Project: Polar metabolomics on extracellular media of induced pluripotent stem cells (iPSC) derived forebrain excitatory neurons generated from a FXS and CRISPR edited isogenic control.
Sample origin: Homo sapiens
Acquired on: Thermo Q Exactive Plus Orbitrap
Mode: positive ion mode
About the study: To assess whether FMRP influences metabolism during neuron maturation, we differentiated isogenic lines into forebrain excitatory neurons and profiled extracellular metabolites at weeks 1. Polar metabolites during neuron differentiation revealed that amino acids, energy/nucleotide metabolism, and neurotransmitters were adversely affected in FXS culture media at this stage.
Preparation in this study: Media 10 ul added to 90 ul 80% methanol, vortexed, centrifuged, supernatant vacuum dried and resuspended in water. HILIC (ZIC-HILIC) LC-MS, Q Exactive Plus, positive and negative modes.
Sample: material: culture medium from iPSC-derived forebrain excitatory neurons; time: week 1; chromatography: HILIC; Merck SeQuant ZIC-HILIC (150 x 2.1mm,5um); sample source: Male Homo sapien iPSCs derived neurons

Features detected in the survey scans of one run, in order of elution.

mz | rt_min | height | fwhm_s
368.196 | 13.13 | 6.7e4 | 17
393.194 | 13.13 | 5.8e4 | 16
175.193 | 13.13 | 5.6e4 | 19
393.182 | 13.13 | 3.8e4 | 12
415.176 | 13.13 | 3.3e4 | 14
121.076 | 13.13 | 3.2e4 | 22
212.165 | 13.13 | 2.3e4 | 16
219.083 | 13.16 | 4.0e5 | 25
238.115 | 13.16 | 1.5e5 | 23
157.108 | 13.16 | 1.3e5 | 26
276.074 | 13.16 | 8.1e4 | 26
114.103 | 13.16 | 7.9e4 | 26
392.227 | 13.16 | 4.4e4 | 29
317.060 | 13.16 | 4.2e4 | 23
312.083 | 13.16 | 3.0e4 | 16
235.057 | 13.16 | 2.6e4 | 12
240.113 | 13.16 | 2.5e4 | 14
254.092 | 13.18 | 1.4e5 | 26
371.212 | 13.18 | 1.4e5 | 14
179.090 | 13.18 | 1.4e5 | 22
237.081 | 13.18 | 1.2e5 | 26
180.074 | 13.18 | 5.2e4 | 22
253.058 | 13.18 | 3.4e4 | 23
408.189 | 13.18 | 3.3e4 | 26
203.121 | 13.18 | 3.2e4 | 27
237.196 | 13.18 | 3.1e4 | 106
106.053 | 13.18 | 3.0e4 | 49
170.093 | 13.18 | 2.1e4 | 25
317.047 | 13.21 | 3.5e4 | 14
259.062 | 13.21 | 2.4e4 | 12
175.112 | 13.23 | 3.0e5 | 17
70.066 | 13.23 | 3.0e5 | 16
175.125 | 13.23 | 2.9e5 | 22
175.194 | 13.23 | 5.2e4 | 13
241.065 | 13.23 | 5.2e4 | 25
325.047 | 13.23 | 3.5e4 | 25
220.086 | 13.23 | 3.0e4 | 29
253.096 | 13.23 | 2.5e4 | 7
87.045 | 13.23 | 2.5e4 | 12
239.078 | 13.23 | 2.5e4 | 20
120.081 | 13.25 | 3.1e5 | 32
175.143 | 13.25 | 1.0e5 | 14
74.095 | 13.25 | 9.1e4 | 40
175.097 | 13.25 | 7.8e4 | 20
74.103 | 13.25 | 4.2e4 | 13
74.091 | 13.25 | 3.7e4 | 64
105.070 | 13.25 | 3.7e4 | 10
371.200 | 13.25 | 3.2e4 | 13
138.103 | 13.25 | 3.1e4 | 12
156.080 | 13.25 | 2.9e4 | 20
77.071 | 13.25 | 2.4e4 | 23
233.915 | 13.28 | 7.3e4 | 75
182.136 | 13.28 | 2.4e4 | 10
227.103 | 13.28 | 2.4e4 | 12
119.092 | 13.28 | 2.0e4 | 13
124.112 | 13.30 | 3.2e4 | 36
154.098 | 13.30 | 2.8e4 | 28
183.102 | 13.30 | 2.7e4 | 23
175.151 | 13.30 | 2.5e4 | 13
95.061 | 13.33 | 4.4e5 | 45
103.956 | 13.33 | 6.0e4 | 112
203.184 | 13.33 | 3.1e4 | 46
175.136 | 13.33 | 2.2e4 | 14
179.154 | 13.35 | 9.3e4 | 36
229.166 | 13.35 | 8.6e4 | 28
175.098 | 13.35 | 4.2e4 | 14
131.101 | 13.35 | 3.0e4 | 27
105.111 | 13.35 | 2.7e4 | 32
129.074 | 13.35 | 2.6e4 | 17
115.050 | 13.35 | 2.3e4 | 19
70.066 | 13.37 | 3.3e5 | 10
111.056 | 13.37 | 2.0e5 | 20
131.129 | 13.37 | 4.4e4 | 33
119.061 | 13.37 | 2.3e4 | 14
155.107 | 13.40 | 2.3e4 | 7
190.134 | 13.40 | 2.2e4 | 26
147.076 | 13.40 | 2.2e4 | 12
119.093 | 13.40 | 1.8e4 | 13
213.123 | 13.42 | 3.1e4 | 65
84.056 | 13.45 | 3.0e4 | 33
85.051 | 13.45 | 2.3e4 | 42
212.165 | 13.45 | 2.3e4 | 12
230.175 | 13.45 | 1.8e4 | 6
70.066 | 13.47 | 2.8e5 | 9
107.049 | 13.47 | 2.5e4 | 28
134.081 | 13.47 | 2.3e4 | 32
104.071 | 13.50 | 3.3e5 | 28
173.129 | 13.50 | 3.0e4 | 15
166.097 | 13.50 | 2.9e4 | 17
118.076 | 13.50 | 2.4e4 | 12
146.060 | 13.50 | 2.3e4 | 20
158.137 | 13.50 | 1.8e4 | 10
220.169 | 13.52 | 2.1e4 | 25
120.056 | 13.52 | 1.8e4 | 9
247.176 | 13.54 | 5.0e4 | 39
89.073 | 13.54 | 2.0e4 | 16
220.925 | 13.57 | 3.7e4 | 65
215.094 | 13.57 | 2.8e4 | 12
153.091 | 13.57 | 2.2e4 | 17
186.149 | 13.59 | 2.3e4 | 58
314.269 | 13.59 | 1.9e4 | 22
140.069 | 13.62 | 3.4e4 | 85
222.921 | 13.62 | 2.7e4 | 81
115.055 | 13.62 | 2.2e4 | 9
119.093 | 13.62 | 1.5e4 | 12
120.081 | 13.64 | 3.0e5 | 32
167.090 | 13.64 | 3.5e4 | 144
105.954 | 13.64 | 2.7e4 | 45
220.040 | 13.64 | 2.7e4 | 15
198.080 | 13.64 | 2.6e4 | 12
156.074 | 13.64 | 1.7e4 | 13
241.180 | 13.66 | 3.2e4 | 103
149.071 | 13.66 | 3.2e4 | 148
167.107 | 13.66 | 2.7e4 | 16
296.926 | 13.66 | 2.1e4 | 9
131.129 | 13.66 | 1.9e4 | 9
229.236 | 13.66 | 1.7e4 | 33
186.912 | 13.69 | 3.2e4 | 105
274.057 | 13.69 | 2.2e4 | 19
137.107 | 13.69 | 2.1e4 | 10
234.149 | 13.69 | 2.0e4 | 26
170.129 | 13.69 | 1.8e4 | 19
129.070 | 13.71 | 1.6e4 | 13
195.138 | 13.74 | 2.0e4 | 23
120.056 | 13.74 | 2.0e4 | 12
219.983 | 13.74 | 1.5e4 | 20
110.072 | 13.76 | 3.1e5 | 23
188.942 | 13.76 | 2.3e4 | 9
84.056 | 13.76 | 2.2e4 | 64
212.165 | 13.76 | 2.0e4 | 17
137.082 | 13.79 | 2.4e4 | 32
203.184 | 13.79 | 2.3e4 | 15
138.103 | 13.79 | 2.1e4 | 26
196.133 | 13.79 | 2.0e4 | 13
107.049 | 13.81 | 2.4e4 | 17
216.123 | 13.81 | 2.3e4 | 22
184.133 | 13.81 | 2.1e4 | 19
126.103 | 13.81 | 2.0e4 | 12
127.098 | 13.83 | 1.8e5 | 12
116.127 | 13.83 | 2.8e4 | 19
129.074 | 13.83 | 2.7e4 | 38
146.154 | 13.83 | 2.5e4 | 19
227.103 | 13.83 | 2.1e4 | 39
111.056 | 13.86 | 2.0e5 | 15
358.233 | 13.86 | 2.5e4 | 103
373.322 | 13.86 | 2.4e4 | 10
238.144 | 13.86 | 2.3e4 | 12
96.081 | 13.88 | 3.0e5 | 178
70.066 | 13.88 | 3.0e5 | 113
147.065 | 13.88 | 2.5e4 | 9
185.128 | 13.88 | 1.8e4 | 10
187.108 | 13.88 | 1.8e4 | 9
183.149 | 13.91 | 4.4e4 | 177
212.105 | 13.91 | 4.1e4 | 10
211.200 | 13.91 | 3.5e4 | 75
252.144 | 13.91 | 2.5e4 | 49
405.199 | 13.91 | 1.8e4 | 10
118.074 | 13.91 | 1.6e4 | 10
183.169 | 13.93 | 2.5e4 | 38
182.081 | 13.93 | 1.6e4 | 13
275.175 | 13.93 | 1.6e4 | 12
160.097 | 13.95 | 2.8e4 | 38
158.137 | 13.95 | 2.4e4 | 26
113.035 | 13.95 | 2.0e4 | 10
84.064 | 13.95 | 1.9e4 | 13
89.073 | 13.98 | 2.0e4 | 10
156.074 | 13.98 | 1.7e4 | 15
212.084 | 14.00 | 4.4e4 | 55
220.040 | 14.00 | 2.0e4 | 17
196.133 | 14.00 | 1.8e4 | 7
143.011 | 14.03 | 1.8e4 | 19
119.093 | 14.03 | 1.5e4 | 17
118.082 | 14.05 | 7.2e4 | 19
140.070 | 14.05 | 2.4e4 | 80
223.119 | 14.05 | 1.9e4 | 9
190.134 | 14.05 | 1.9e4 | 9
88.073 | 14.08 | 2.9e4 | 33
212.986 | 14.08 | 2.6e4 | 55
113.060 | 14.08 | 2.3e4 | 23
108.081 | 14.08 | 1.9e4 | 7
296.926 | 14.08 | 1.9e4 | 17
110.072 | 14.10 | 2.8e5 | 28
83.061 | 14.10 | 2.6e5 | 67
124.041 | 14.10 | 1.3e5 | 19
201.973 | 14.10 | 3.3e4 | 123
117.139 | 14.10 | 2.7e4 | 30
251.200 | 14.10 | 2.2e4 | 20
74.118 | 14.10 | 2.0e4 | 10
127.098 | 14.12 | 2.9e5 | 57
118.082 | 14.12 | 8.0e4 | 48
145.108 | 14.12 | 4.3e4 | 74
149.082 | 14.12 | 2.7e4 | 25
74.117 | 14.12 | 2.6e4 | 84
235.080 | 14.12 | 2.5e4 | 12
283.165 | 14.12 | 2.4e4 | 23
146.092 | 14.12 | 2.3e4 | 31
162.076 | 14.12 | 2.1e4 | 12
142.098 | 14.12 | 2.0e4 | 12
120.091 | 14.15 | 5.0e4 | 120
74.091 | 14.15 | 4.5e4 | 48
